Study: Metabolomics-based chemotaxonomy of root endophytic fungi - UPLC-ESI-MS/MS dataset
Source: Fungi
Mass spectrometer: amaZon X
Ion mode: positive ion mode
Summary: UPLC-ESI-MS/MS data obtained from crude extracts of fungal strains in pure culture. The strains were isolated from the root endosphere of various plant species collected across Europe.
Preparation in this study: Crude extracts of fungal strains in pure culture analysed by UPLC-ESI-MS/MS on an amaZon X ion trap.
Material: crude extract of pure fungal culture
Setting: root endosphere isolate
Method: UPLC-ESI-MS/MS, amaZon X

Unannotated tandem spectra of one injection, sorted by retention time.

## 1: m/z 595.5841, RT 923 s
MZ = [577.1782,317.1732,314.1375,313.1688,271.1074,256.2353,255.1237,213.1103];
intensity = [0.047,0.030,0.162,1.000,0.113,0.052,0.219,0.036];

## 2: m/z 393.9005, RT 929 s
MZ = [375.2548,336.2289,335.2159,323.1505,322.2710,309.2072,283.1697,270.1816,269.1326,268.1497,267.1169,251.0907,249.1238,227.2294,225.0889,213.1160,211.0803,199.0998,171.1236,134.1269];
intensity = [0.041,0.033,0.122,0.067,0.035,0.055,0.032,0.066,0.404,1.000,0.221,0.070,0.035,0.046,0.037,0.033,0.051,0.069,0.034,0.141];

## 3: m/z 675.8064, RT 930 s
MZ = [673.4283,665.5894,637.3345,543.2843,542.3242,541.3075,497.3330,497.1038,421.1818,420.1145,419.1658,413.8968,408.2415,390.9200,336.1269,323.3032,285.1083,264.0793,263.0248,243.0853];
intensity = [0.051,0.032,0.040,0.040,0.302,1.000,0.031,0.040,0.037,0.108,0.674,0.036,0.035,0.045,0.031,0.032,0.047,0.036,0.090,0.059];

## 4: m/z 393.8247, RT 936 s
MZ = [377.2317,376.3094,375.2468,336.2952,335.2162,323.2086,322.2979,309.1382,308.1685,282.2343,270.1496,269.1256,268.1472,267.1536,251.1852,241.0831,227.1677,225.1541,223.1455,213.1062,211.0941,199.0566,134.1193];
intensity = [0.032,0.031,0.053,0.045,0.131,0.109,0.100,0.083,0.031,0.030,0.050,0.388,1.000,0.221,0.086,0.036,0.052,0.055,0.035,0.039,0.101,0.104,0.248];

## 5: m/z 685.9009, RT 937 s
MZ = [683.3607,682.6807,681.1977,680.2722,669.2411,666.2767,649.4905,647.3058,643.3043,641.3345,637.6466,613.1469,612.3965,611.3342,599.2365,597.1467,566.2421,557.9907,553.2704,547.3373,543.2421,537.3073,527.1477,515.5516,515.2413,513.3580,443.1878,441.1883,435.7406,429.2414,419.1470,395.7109,347.1468,339.1782,241.1781,211.1156];
intensity = [1.000,0.145,0.195,0.388,0.168,0.626,0.351,0.198,0.164,0.360,0.184,0.409,0.189,0.225,0.174,0.225,0.220,0.149,0.213,0.208,0.371,0.333,0.305,0.229,0.211,0.274,0.230,0.236,0.177,0.169,0.241,0.161,0.221,0.341,0.274,0.177];

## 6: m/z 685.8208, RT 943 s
MZ = [683.4433,681.3032,669.3029,648.3345,639.0842,638.3655,624.2092,621.3652,615.6631,613.5220,612.6154,611.3715,608.4594,604.0540,599.2372,575.2405,564.9320,562.4280,561.3032,554.2406,532.1783,489.3346,476.3029,461.3347,455.2408,453.0843,429.9906,429.3040,387.2960,387.0503,361.2719,356.0842,329.2090,325.2103,296.0221,235.0531];
intensity = [1.000,0.303,0.187,0.322,0.275,0.220,0.346,0.225,0.474,0.249,0.451,0.752,0.504,0.243,0.683,0.629,0.208,0.593,0.280,0.719,0.421,0.198,0.235,0.240,0.267,0.432,0.397,0.656,0.193,0.489,0.525,0.273,0.291,0.366,0.571,0.290];

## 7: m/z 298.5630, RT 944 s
MZ = [268.3032,261.2400,253.1475,253.0156,252.7392,242.1778,229.1449,216.9904,213.0505,212.2094,209.1780,186.0850,158.0842,156.0848];
intensity = [0.286,0.482,0.276,0.414,0.198,0.428,0.203,0.328,0.200,0.544,0.140,0.488,1.000,0.325];

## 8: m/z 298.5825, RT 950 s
MZ = [280.2438,268.3127,244.0219,241.1149,235.2255,218.9269,187.0210,164.9905,151.0161,114.1155,109.0416];
intensity = [0.761,0.740,1.000,0.437,0.287,0.100,0.311,0.106,0.065,0.382,0.482];

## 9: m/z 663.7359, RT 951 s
MZ = [608.3536,607.3163,552.2658,551.2484,543.3811,497.2141,496.2675,495.2265,481.2106];
intensity = [0.139,1.000,0.369,0.757,0.080,0.044,0.168,0.306,0.032];

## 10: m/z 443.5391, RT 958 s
MZ = [427.2746,426.4085,425.3322,424.2755,401.2089,399.1894,398.8698,398.2844,397.2752,395.4204,386.1585,385.2327,369.1269,367.3979,359.1435,358.2001,337.1780,311.1459,309.3073,308.7940,306.7760,303.0533,294.1791,275.7847,274.9662,261.1279,247.1144,246.7761,246.0703,243.0278,229.1286,217.0828,196.9897,188.9698,170.1244,160.9329];
intensity = [0.323,0.222,1.000,0.285,0.221,0.344,0.343,0.356,0.489,0.271,0.307,0.727,0.183,0.261,0.340,0.269,0.220,0.179,0.187,0.432,0.199,0.222,0.202,0.545,0.400,0.641,0.385,0.302,0.319,0.251,0.245,0.219,0.181,0.323,0.181,0.262];

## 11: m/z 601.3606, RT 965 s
MZ = [599.2590,545.4050,459.3448,415.1627,350.1429,349.1542];
intensity = [1.000,0.042,0.058,0.075,0.038,0.463];

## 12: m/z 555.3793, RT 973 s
MZ = [553.4588,539.2750,538.3617,537.3361,536.8607,536.4824,521.4064,520.3132,519.3766,511.2848,483.2701,461.3669,371.1327,327.1913,313.2039,273.0677,240.1057];
intensity = [0.046,0.055,0.039,0.049,0.048,0.065,0.058,0.227,1.000,0.034,0.032,0.209,0.070,0.031,0.033,0.062,0.032];

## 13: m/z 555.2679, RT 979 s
MZ = [553.3639,539.2930,538.2974,537.3333,537.0825,536.5975,536.4439,521.3718,520.4025,519.3744,511.1991,508.2422,496.1729,462.3261,461.3651,429.2405,427.4346,405.2587,385.7249,385.3064,371.1497,344.2331,326.9895,315.0952,313.1787,283.1089,273.1062,257.2149,255.1488];
intensity = [0.046,0.042,0.037,0.083,0.072,0.038,0.146,0.057,0.351,1.000,0.062,0.037,0.035,0.058,0.194,0.043,0.035,0.038,0.051,0.031,0.127,0.030,0.055,0.041,0.100,0.040,0.040,0.053,0.038];

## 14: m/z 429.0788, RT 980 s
MZ = [427.1549,412.4179,411.3051,411.0839,410.2171,409.2874,381.1773,371.2555,366.3723,359.1021,343.7916,343.1075,342.2473,325.2863,324.3644,315.0778,311.3004,310.1774,309.2595,308.0844,303.1569,302.1502,300.9739,261.0777,260.1902,259.8103,258.8373,241.0771,232.0531,220.8423,199.0667,173.0848,172.0845,167.0138,158.9189,146.9921];
intensity = [0.079,0.040,0.100,0.093,0.143,0.195,0.046,0.081,0.040,0.040,0.070,0.056,0.116,0.058,0.043,0.090,1.000,0.100,0.421,0.045,0.056,0.064,0.118,0.081,0.046,0.062,0.041,0.092,0.043,0.042,0.044,0.040,0.071,0.053,0.062,0.040];

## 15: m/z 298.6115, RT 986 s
MZ = [270.3031,266.1468,255.0734,252.7723,237.1522,199.9906,160.9540];
intensity = [1.000,0.854,0.040,0.362,0.652,0.336,0.076];

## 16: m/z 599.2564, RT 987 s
MZ = [597.4660,596.9918,595.2833,594.4519,583.3232,582.2446,581.2961,580.4325,579.3668,571.5979,557.3190,555.2427,553.2202,539.1696,513.4125,512.1722,509.3265,479.1161,471.3348,467.2892,463.7935,457.2452,439.4700,433.2657,430.8290,415.2567,415.1173,379.8974,377.2072,371.1360,349.0279,344.1518,323.2375,319.1944,313.1274,255.1629];
intensity = [1.000,0.849,0.356,0.151,0.222,0.157,0.304,0.189,0.236,0.140,0.202,0.312,0.161,0.121,0.255,0.158,0.251,0.127,0.119,0.140,0.117,0.126,0.125,0.135,0.116,0.128,0.253,0.137,0.190,0.156,0.131,0.120,0.128,0.171,0.615,0.185];

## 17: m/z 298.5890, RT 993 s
MZ = [292.2093,270.3033,268.1796,254.2080,252.7714,250.9329,239.0842,237.2716];
intensity = [0.902,1.000,0.635,0.191,0.500,0.387,0.737,0.277];

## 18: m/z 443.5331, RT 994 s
MZ = [441.3273,427.2567,426.1929,425.1996,424.2510,423.1736,415.2141,400.3645,399.4230,399.1277,397.2229,395.3394,385.2926,378.1529,373.1815,368.1959,367.2807,358.6879,357.1119,356.2022,350.2316,325.2887,323.2534,319.0562,315.1761,311.2950,309.1685,306.8466,275.8209,275.0759,269.1071,261.1941,259.1100,247.1243,215.1740,175.0805];
intensity = [0.601,0.693,0.270,0.249,0.789,0.253,0.374,0.229,0.307,0.348,0.469,0.195,1.000,0.265,0.217,0.289,0.368,0.189,0.845,0.189,0.197,0.358,0.316,0.232,0.237,0.469,0.488,0.249,0.520,0.219,0.278,0.649,0.189,0.377,0.209,0.236];

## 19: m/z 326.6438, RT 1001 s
MZ = [309.1719,274.7731,263.2716,242.8181,240.8645,187.2221,186.2167,184.1206];
intensity = [0.031,0.030,0.030,0.031,0.040,0.146,1.000,0.068];

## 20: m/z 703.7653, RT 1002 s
MZ = [701.5591,701.3914,690.6469,686.4107,685.9805,685.4523,684.1624,683.4694,679.5219,673.4284,667.3918,658.0515,657.4993,656.9020,656.1589,654.6249,644.2593,642.3038,622.8644,617.4872,616.7996,611.3344,601.2039,585.3293,574.4031,570.3116,569.3629,551.7193,549.8894,534.8411,503.2418,477.2873,442.9894,420.2021,419.1670,350.1099];
intensity = [0.205,0.663,0.280,0.214,0.209,0.769,0.223,0.198,0.180,0.247,0.182,0.247,0.187,0.230,0.185,0.186,0.245,0.211,0.197,0.241,0.353,0.322,0.231,0.180,0.179,0.250,0.831,0.195,0.271,0.249,0.430,0.186,0.204,0.247,1.000,0.389];

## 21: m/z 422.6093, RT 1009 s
MZ = [378.3491,377.2930,377.0615,351.2158,350.2784,338.2524,337.2340,336.2419,323.1341,322.2217,321.1230,296.1325,239.2017,195.0806,148.0555,134.1511];
intensity = [0.031,0.057,0.040,0.056,0.105,0.058,0.337,1.000,0.061,0.102,0.052,0.044,0.037,0.036,0.083,0.231];

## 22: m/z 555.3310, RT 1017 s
MZ = [553.5554,553.1725,539.2878,538.3940,538.1797,537.3081,536.4387,535.4137,512.1295,511.1892,510.3341,509.3014,486.9530,485.3213,483.3624,475.1524,474.3857,473.5317,471.5409,471.2093,470.0060,465.3150,451.2217,413.4084,386.6623,381.2833,380.9907,371.1232,329.3033,327.1622,316.1738,299.1737,298.1174,273.1504,243.1036,177.0645];
intensity = [0.291,0.221,0.801,0.231,0.158,1.000,0.784,0.217,0.247,0.454,0.258,0.490,0.217,0.155,0.191,0.228,0.215,0.288,0.153,0.257,0.150,0.194,0.330,0.172,0.160,0.179,0.152,0.457,0.232,0.529,0.155,0.303,0.182,0.199,0.186,0.229];

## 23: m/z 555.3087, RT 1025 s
MZ = [553.2058,539.2487,538.5964,538.3252,537.3711,536.6675,536.4708,536.2095,535.3889,525.3080,519.1650,511.2505,510.5795,509.3465,493.3120,491.1789,488.0700,470.0679,467.1905,455.3008,453.3094,423.1595,371.1628,370.9009,367.4135,343.3981,329.1603,327.1524,313.1176,311.2797,298.1569,297.1163,283.1549,261.0844,246.9597,199.0760];
intensity = [0.404,0.673,0.150,0.471,0.751,0.160,0.371,0.209,0.173,0.185,0.333,0.270,0.241,0.433,0.321,0.149,0.288,0.202,0.165,0.222,0.206,0.146,1.000,0.217,0.156,0.148,0.164,0.689,0.224,0.271,0.155,0.188,0.453,0.153,0.148,0.148];

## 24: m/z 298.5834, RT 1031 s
MZ = [282.2408,273.3239,271.3344,268.2717,263.2400,252.7405,239.1762,228.9271,186.2063,153.9634,144.8968];
intensity = [0.407,0.038,0.893,1.000,0.218,0.286,0.104,0.199,0.229,0.447,0.257];

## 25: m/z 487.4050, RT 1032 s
MZ = [485.4308,485.3041,471.2853,470.1472,469.1168,468.3906,467.7125,467.3633,443.2301,441.2787,440.9660,440.3116,439.3513,437.4953,430.4202,429.3262,427.1660,420.7225,418.7701,411.2487,367.2429,359.0904,345.2986,337.0436,315.1562,305.1145,297.1372,276.0843,271.0999,264.1177,247.1412,245.0718,203.1403,189.0869,176.9939,175.1501];
intensity = [0.146,0.794,1.000,0.194,0.135,0.180,0.154,0.277,0.257,0.152,0.148,0.131,0.164,0.147,0.142,0.707,0.161,0.185,0.145,0.121,0.186,0.279,0.123,0.156,0.253,0.936,0.169,0.124,0.125,0.415,0.151,0.357,0.133,0.157,0.123,0.151];

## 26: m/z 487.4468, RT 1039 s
MZ = [485.2992,471.3010,470.3498,469.2474,468.1610,467.3666,457.1156,445.3184,443.3621,443.1567,442.0025,441.2604,440.2050,439.2819,437.4178,430.2114,429.2529,420.7430,413.2474,367.3716,352.8077,327.3295,317.7372,315.2045,306.1248,305.0965,303.1169,283.1585,264.1060,231.0491,215.1516,207.1638,203.1473,179.0667,175.0898,171.1417];
intensity = [0.793,0.280,0.136,0.180,0.280,0.231,0.153,0.125,0.150,0.118,0.138,0.253,0.141,0.165,0.206,0.181,0.352,0.157,0.178,0.169,0.210,0.131,0.129,0.142,0.162,1.000,0.125,0.205,0.422,0.134,0.153,0.140,0.158,0.196,0.148,0.140];

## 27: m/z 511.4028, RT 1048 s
MZ = [509.5213,497.4542,495.3212,494.9528,494.3026,493.3361,492.2668,481.2582,467.6804,467.1230,465.9985,465.3135,465.0643,464.1690,444.4877,444.0169,443.1176,442.7336,427.1098,426.1687,419.3674,392.8969,378.6793,371.1390,365.0845,343.0995,341.2241,328.1418,327.2271,303.0814,302.0845,301.2300,283.1453,256.2110,227.0544,177.1026];
intensity = [0.149,0.115,1.000,0.168,0.253,0.634,0.266,0.116,0.180,0.183,0.235,0.617,0.245,0.193,0.146,0.114,0.195,0.367,0.153,0.122,0.148,0.136,0.136,0.114,0.127,0.276,0.167,0.223,0.603,0.194,0.164,0.132,0.611,0.254,0.340,0.146];

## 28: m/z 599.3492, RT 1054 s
MZ = [597.4636,597.0209,594.3348,588.8037,582.2988,581.2399,580.4562,579.3427,570.5468,555.2277,554.7129,553.2668,552.3309,551.3451,537.2014,533.1321,532.6857,531.1974,529.7246,515.3271,513.2951,511.3305,509.1812,487.1837,468.2457,447.8535,430.8730,415.1762,411.3023,371.1838,352.6920,344.3813,343.1611,309.3812,303.0120,270.9305];
intensity = [1.000,0.637,0.267,0.248,0.424,0.576,0.399,0.253,0.232,0.686,0.364,0.842,0.662,0.836,0.315,0.277,0.283,0.298,0.335,0.368,0.290,0.240,0.270,0.226,0.332,0.254,0.236,0.268,0.529,0.393,0.309,0.267,0.276,0.272,0.236,0.363];

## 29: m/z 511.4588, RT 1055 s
MZ = [509.2248,495.2570,494.8492,494.3904,493.2942,492.1202,491.5217,476.2220,475.3222,468.2341,467.1463,466.7689,466.2989,465.7398,465.3300,464.8216,463.2299,453.3013,451.0672,443.1692,442.7936,427.2806,371.0823,364.2061,327.1913,325.0974,301.1591,284.1978,283.1158,256.2598,255.0284,252.1159,243.0497,228.9890,226.9971,176.9596];
intensity = [0.211,1.000,0.203,0.393,0.576,0.167,0.297,0.403,0.175,0.191,0.375,0.161,0.239,0.281,0.713,0.232,0.201,0.167,0.167,0.264,0.605,0.189,0.288,0.160,0.903,0.269,0.177,0.189,0.848,0.482,0.157,0.155,0.226,0.150,0.374,0.163];

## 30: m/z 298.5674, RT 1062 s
MZ = [270.2978,268.0218,250.8339,242.8336,226.1422,219.0847,202.9893,186.1154,139.9899,123.1058,109.1057];
intensity = [0.145,0.929,0.528,0.300,0.753,1.000,0.329,0.484,0.255,0.274,0.203];

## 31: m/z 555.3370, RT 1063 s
MZ = [553.1996,551.4159,544.8309,540.6943,539.3396,538.9422,538.4127,538.2186,537.2699,536.9722,536.5740,536.3933,535.6729,535.4357,521.4008,515.1031,514.2964,513.2789,512.3924,511.2353,510.9668,510.2257,509.2831,490.9898,472.0948,471.4031,463.3812,413.3287,401.1785,388.7132,380.1933,371.1834,327.2119,270.2243,261.0848,257.1028];
intensity = [0.391,0.152,0.198,0.177,0.659,0.198,0.210,0.187,0.440,0.354,0.160,0.671,0.184,0.208,0.707,0.171,0.230,1.000,0.579,0.530,0.148,0.263,0.406,0.186,0.185,0.206,0.243,0.154,0.180,0.163,0.156,0.604,0.388,0.190,0.225,0.171];

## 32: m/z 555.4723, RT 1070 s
MZ = [550.6608,547.2023,542.4891,540.2806,539.3595,538.4318,537.4424,537.0760,536.4586,535.8603,535.3231,533.5060,532.0181,527.3146,524.4915,515.2327,514.2921,513.4951,513.2355,512.2386,511.2308,510.2080,509.4984,509.2310,495.4054,492.9280,474.4685,455.3310,439.2472,426.1622,388.7367,385.7683,371.1411,327.1107,314.1473,283.2681];
intensity = [0.070,0.093,0.100,0.072,0.370,0.221,0.458,0.140,1.000,0.129,0.217,0.092,0.076,0.068,0.075,0.133,0.122,0.091,0.401,0.137,0.250,0.088,0.083,0.148,0.078,0.092,0.070,0.089,0.079,0.079,0.081,0.107,0.271,0.168,0.070,0.073];

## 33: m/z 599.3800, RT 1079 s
MZ = [597.5353,595.6675,583.3240,582.4143,581.3931,581.1285,580.7701,580.4962,579.8108,579.4730,578.1008,576.7953,575.5059,573.3368,563.7046,562.0607,559.8346,556.1454,555.1904,554.1193,541.5226,540.7277,536.6412,531.0742,518.2713,517.4061,513.2255,461.0553,459.2921,445.2099,443.9907,429.3883,421.4604,391.3347,379.1778,197.0550];
intensity = [0.153,0.144,0.203,0.247,0.455,0.172,0.281,1.000,0.124,0.375,0.190,0.242,0.280,0.115,0.133,0.112,0.127,0.224,0.163,0.111,0.132,0.116,0.149,0.132,0.114,0.262,0.147,0.149,0.188,0.112,0.125,0.151,0.126,0.121,0.115,0.114];

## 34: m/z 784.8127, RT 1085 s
MZ = [780.6468,766.6833,766.2850,765.9492,765.6140,765.2439,765.0117,764.7039,764.4261,764.1596,759.4888,747.5286,743.9573,742.4854,742.1959,738.7092,736.5743,736.4049,733.2406,721.8971,719.8590,703.1792,701.2883,700.9938,700.4343,685.3489,676.0004,666.2717,657.4339,646.3367,631.6155,620.3970,509.3521,502.4019,469.9596,469.1479];
intensity = [0.499,0.390,0.352,0.430,0.738,0.521,0.369,0.977,0.382,0.341,0.690,0.437,0.406,0.389,0.321,0.341,0.317,0.448,0.469,0.629,0.340,0.401,1.000,0.419,0.374,0.423,0.368,0.335,0.316,0.668,0.314,0.325,0.610,0.889,0.394,0.346];

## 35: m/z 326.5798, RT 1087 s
MZ = [323.6782,313.1157,311.8752,310.0787,308.1525,307.2285,303.7751,301.8345,295.0845,290.1466,281.0977,280.1465,244.8917,239.1163,226.1879,215.1292,186.1979,185.8038,184.1512,133.0217,125.0532];
intensity = [0.080,0.067,0.135,0.051,0.370,0.203,0.079,0.097,0.063,0.055,0.087,0.068,0.086,0.175,0.081,0.063,1.000,0.069,0.124,0.095,0.053];

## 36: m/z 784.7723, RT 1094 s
MZ = [782.7076,782.3711,773.4018,769.3947,768.3204,767.3089,766.9284,766.4003,765.5310,764.5842,761.6157,754.1478,746.4775,744.8660,742.3674,740.9342,738.6987,738.1428,737.5192,736.6113,728.4603,726.5634,723.6754,713.3029,704.2099,703.7720,693.5635,680.1470,657.6208,642.4738,621.2095,599.1321,527.2407,512.0889,502.4257,422.3032];
intensity = [0.297,0.428,0.448,0.461,0.436,0.384,0.431,1.000,0.323,0.543,0.520,0.287,0.509,0.415,0.304,0.319,0.708,0.659,0.405,0.321,0.325,0.459,0.290,0.280,0.385,0.289,0.360,0.296,0.278,0.370,0.385,0.409,0.321,0.410,0.323,0.272];

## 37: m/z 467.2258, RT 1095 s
MZ = [464.4083,463.5599,451.1152,450.6787,450.2117,449.4403,449.2250,448.1807,446.9636,446.3767,444.6530,443.8932,438.2570,426.7018,420.6786,408.1016,406.2718,401.0856,395.2272,387.1539,386.1924,380.0501,368.3581,361.0770,358.2718,354.9674,336.2132,329.3366,311.0966,284.2368,282.9923,177.1609,165.0132,151.1471];
intensity = [1.000,0.397,0.907,0.376,0.775,0.320,0.345,0.355,0.364,0.411,0.514,0.369,0.374,0.356,0.352,0.385,0.520,0.301,0.298,0.520,0.803,0.450,0.585,0.488,0.351,0.394,0.299,0.403,0.389,0.312,0.922,0.422,0.351,0.319];

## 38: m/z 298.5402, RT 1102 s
MZ = [279.1723,278.9285,274.7425,273.7604,271.8659,269.2735,268.8968,264.1783,261.2094,257.7408,256.8031,254.0842,250.9287,242.2718,239.0210,235.0536,227.1864,225.0762,221.1779,219.0233,199.9939,197.9360,168.0841,145.1158,132.9282,103.0529];
intensity = [1.000,0.355,0.385,0.560,0.325,0.906,0.745,0.330,0.568,0.241,0.223,0.358,0.223,0.371,0.248,0.447,0.554,0.567,0.244,0.685,0.728,0.234,0.381,0.508,0.329,0.312];

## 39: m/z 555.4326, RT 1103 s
MZ = [546.1850,541.6782,539.3083,538.3645,537.6472,536.4858,536.0922,533.3735,532.7570,532.2645,531.4424,530.8038,528.8193,527.3665,524.6417,515.9563,514.9492,513.8033,511.3024,510.2470,509.5129,494.8293,492.9203,491.2271,487.3691,477.2148,476.2863,475.2325,474.3303,474.0789,455.1911,447.0219,391.3344,310.3344,305.1082,280.9596];
intensity = [0.233,0.271,0.364,0.215,0.230,0.600,0.563,0.417,0.239,0.225,0.468,0.328,0.245,0.292,0.257,0.383,0.320,0.302,0.564,0.241,0.198,0.302,0.270,0.229,0.240,0.616,0.909,1.000,0.545,0.246,0.685,0.218,0.253,0.302,0.448,0.292];

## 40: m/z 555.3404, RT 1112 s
MZ = [552.4098,551.1604,539.1677,537.6036,535.5044,533.9656,532.5060,531.8301,517.0791,513.0048,512.2273,511.1715,510.5542,508.6650,497.0716,496.5845,496.0580,495.7742,495.2082,493.4215,492.9900,488.2100,480.7431,477.1476,476.2140,475.2068,474.2709,467.1428,457.1933,455.1983,364.8661,362.8252,298.2099,268.7763,243.2405,200.0846];
intensity = [0.231,0.142,0.191,0.232,0.287,0.158,0.174,0.139,0.184,0.187,0.222,0.366,0.170,0.256,0.177,0.168,0.221,0.170,0.153,0.171,0.157,0.150,0.135,0.239,0.393,1.000,0.300,0.174,0.143,0.458,0.170,0.158,0.144,0.159,0.136,0.162];
